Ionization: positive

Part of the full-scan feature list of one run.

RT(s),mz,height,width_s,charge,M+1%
3,100.509,7.1e0,3,-,-
4,304.898,4.1e0,5,-,-
4,139.023,3.0e0,3,-,-
4,117.941,1.5e1,2,-,-
4,135.946,8.1e0,5,-,-
4,131.968,4.1e0,4,-,-
5,139.961,1.3e1,5,-,-
7,117.937,1.9e1,10,-,-
7,158.003,1.4e1,6,-,-
7,112.964,1.0e1,4,-,-
7,171.990,3.0e0,4,-,-
8,118.941,7.1e0,4,-,-
8,163.100,6.8e0,4,-,-
8,111.964,4.3e0,5,-,-
8,131.929,4.1e0,5,-,-
9,140.999,7.1e0,4,-,-
9,151.952,3.6e0,7,-,-
9,258.881,1.5e1,6,-,-
10,408.791,7.1e0,6,-,-
11,149.954,5.1e0,3,-,-
11,114.072,5.0e0,3,-,-
12,186.962,3.7e1,5,-,-
12,236.930,6.8e0,3,-,-
13,159.969,1.3e1,4,-,-
13,135.949,9.1e0,3,-,-
14,130.970,4.1e1,9,-,-
16,107.950,7.1e0,2,-,-
17,114.972,1.2e1,4,-,-
18,145.933,2.5e1,4,-,-
18,258.893,1.7e1,5,-,-
19,117.932,1.9e1,16,-,-
20,139.964,1.6e1,5,-,-
20,135.948,1.1e1,6,-,-
21,145.928,2.3e1,3,-,-
21,408.782,5.1e0,6,-,-
21,157.999,1.2e1,8,-,-
21,106.989,4.1e0,6,-,-
22,107.949,1.0e1,4,-,-
22,281.047,6.1e0,5,-,-
23,186.958,3.0e1,5,-,-
23,102.014,8.3e0,5,-,-
24,103.955,3.0e0,6,-,-
25,182.967,1.1e1,8,-,-
25,159.973,1.0e1,3,-,-
25,129.959,3.0e0,5,-,-
26,163.942,8.1e0,9,-,-
26,111.025,7.1e0,4,-,-
26,137.964,3.0e0,8,-,-
27,139.964,1.3e1,5,-,-
27,114.077,7.1e0,3,-,-
28,114.969,8.9e0,9,-,-
28,297.078,6.1e0,8,-,-
28,117.936,1.7e1,7,-,-
29,156.970,5.1e0,4,-,-
30,163.938,8.1e0,3,-,-
30,241.878,1.2e1,4,-,-
31,100.961,3.0e0,3,-,-
32,118.944,1.2e1,8,-,-
32,140.997,6.1e0,3,-,-
32,139.022,3.0e0,7,-,-
33,128.950,3.2e1,6,-,-
33,145.925,2.0e1,4,-,-
33,163.947,7.1e0,4,-,-
34,139.022,3.0e0,7,-,-
35,131.962,3.0e0,4,-,-
37,130.968,3.3e1,6,-,-
37,153.949,5.7e0,4,-,-
38,117.937,1.6e1,6,-,-
39,128.956,3.6e1,5,-,-
39,115.936,3.0e0,3,-,-
40,112.115,1.4e1,5,-,-
42,446.830,3.6e1,3,-,-
42,156.014,1.9e1,4,-,-
43,475.779,4.3e1,3,-,-
43,755.837,3.3e1,4,-,-
43,484.850,3.1e1,4,-,-
43,105.003,2.7e1,3,-,-
43,130.018,2.7e1,3,-,-
43,328.898,2.5e1,3,-,-
43,816.788,2.1e1,3,-,-
43,682.834,1.7e1,4,-,-
43,733.743,1.6e1,3,-,-
43,102.026,1.1e1,3,-,-
43,117.946,3.5e1,3,-,-
43,153.035,3.4e1,3,-,-
43,129.024,3.3e1,4,-,-
43,483.853,3.0e1,3,-,-
43,448.808,1.2e1,2,-,-
43,657.806,1.0e1,3,-,-
44,123.043,3.4e1,4,-,-
44,611.894,3.3e1,3,-,-
44,329.898,1.9e1,4,-,-
44,218.980,1.5e1,3,-,-
44,185.966,1.9e1,3,-,-
51,120.067,4.0e1,3,-,-
51,176.889,2.4e1,3,-,-
52,285.014,2.1e1,5,-,-
53,118.087,3.0e1,3,-,-
53,204.873,2.4e1,4,-,-
55,175.116,1.3e1,4,-,-
56,152.054,4.0e1,3,-,-
56,527.152,4.0e1,3,-,-
56,360.156,3.5e1,2,-,-
56,112.049,3.4e1,2,-,-
56,115.038,2.9e1,4,-,-
57,414.051,3.8e1,4,-,-
57,631.157,3.4e1,4,-,-
57,462.179,3.3e1,4,-,-
57,109.027,2.5e1,3,-,-
57,370.080,2.1e1,4,-,-
57,839.124,1.7e1,5,-,-
57,305.136,1.8e1,4,-,-
58,1201.244,3.4e1,4,-,-
59,553.057,3.4e1,4,-,-
59,157.013,2.6e1,6,-,-
59,897.074,2.4e1,3,-,-
59,501.020,1.8e1,5,-,-
59,518.999,1.9e1,4,-,-
59,185.010,1.7e1,4,-,-
60,210.942,2.4e1,4,-,-
60,230.990,2.1e1,7,-,-
60,569.897,9.7e0,3,-,-
61,275.990,3.8e1,7,-,-
61,463.065,2.4e1,7,-,-
61,495.007,3.2e1,5,-,-
61,543.111,2.5e1,4,-,-
61,514.116,9.1e0,4,-,-
62,305.996,2.1e1,3,-,-
62,152.053,8.1e0,4,-,-
62,134.045,1.8e1,4,-,-
62,603.068,1.1e1,5,-,-
63,113.963,2.0e1,10,-,-
64,230.986,2.3e1,6,-,-
64,494.024,1.8e1,4,-,-
64,334.965,1.5e1,6,-,-
64,133.054,1.2e1,4,-,-
64,128.952,1.0e1,3,-,-
64,469.897,7.1e0,4,-,-
64,101.025,7.1e0,8,-,-
64,131.052,6.8e0,5,-,-
65,131.931,5.1e0,4,-,-
65,128.029,7.1e0,3,-,-
66,247.046,4.2e1,5,-,-
66,303.017,1.1e1,4,-,-
67,321.964,3.4e1,4,-,-
67,231.971,1.5e1,7,-,-
67,158.960,1.0e1,5,-,-
67,351.070,4.1e0,5,-,-
67,130.964,1.3e1,3,-,-
67,104.071,6.3e0,5,-,-
67,344.987,4.1e0,5,-,-
68,393.981,2.5e1,4,-,-
68,229.985,1.7e1,3,-,-
68,114.970,5.1e0,4,-,-
68,125.020,1.5e1,3,-,-
68,115.040,1.5e1,5,-,-
68,120.066,6.1e0,4,-,-
68,145.959,6.1e0,3,-,-
69,157.016,2.6e1,6,-,-
69,143.032,1.7e1,12,-,-
69,141.015,1.2e1,7,-,-
69,435.010,8.1e0,4,-,-
69,229.157,7.1e0,10,-,-
70,138.051,9.9e0,4,-,-
70,113.024,2.0e1,8,-,-
70,604.980,6.1e0,3,-,-
71,144.982,7.1e0,2,-,-
71,329.942,6.1e0,5,-,-
72,114.975,9.1e0,4,-,-
72,347.963,8.6e0,4,-,-
72,143.036,1.9e1,5,-,-
73,396.033,1.8e1,4,-,-
73,222.060,9.1e0,4,-,-
73,305.991,9.1e0,5,-,-
73,123.010,6.1e0,8,-,-
73,125.021,9.1e0,4,-,-
74,383.084,1.3e1,5,-,-
74,117.935,6.1e0,6,-,-
75,514.131,2.7e1,4,-,-
75,115.965,5.1e0,4,-,-
75,141.957,3.6e1,7,-,-
75,128.954,2.0e1,8,-,-
76,158.964,2.5e1,9,-,-
76,117.939,5.1e0,4,-,-
76,175.016,4.1e0,5,-,-
77,136.062,2.1e1,5,-,-
78,145.963,1.1e1,3,-,-
78,238.943,3.0e0,4,-,-
78,127.038,1.7e1,5,-,-
78,101.022,1.2e1,6,-,-
78,441.009,7.1e0,2,-,-
79,261.051,2.7e1,4,-,-
79,101.026,1.1e1,7,-,-
79,498.048,6.1e0,3,-,-
81,242.991,4.2e1,6,-,-
81,346.959,3.0e0,5,-,-
81,158.964,3.0e1,12,-,-
82,128.951,2.0e1,5,-,-
82,140.958,6.1e0,4,-,-
82,290.149,5.1e0,3,-,-
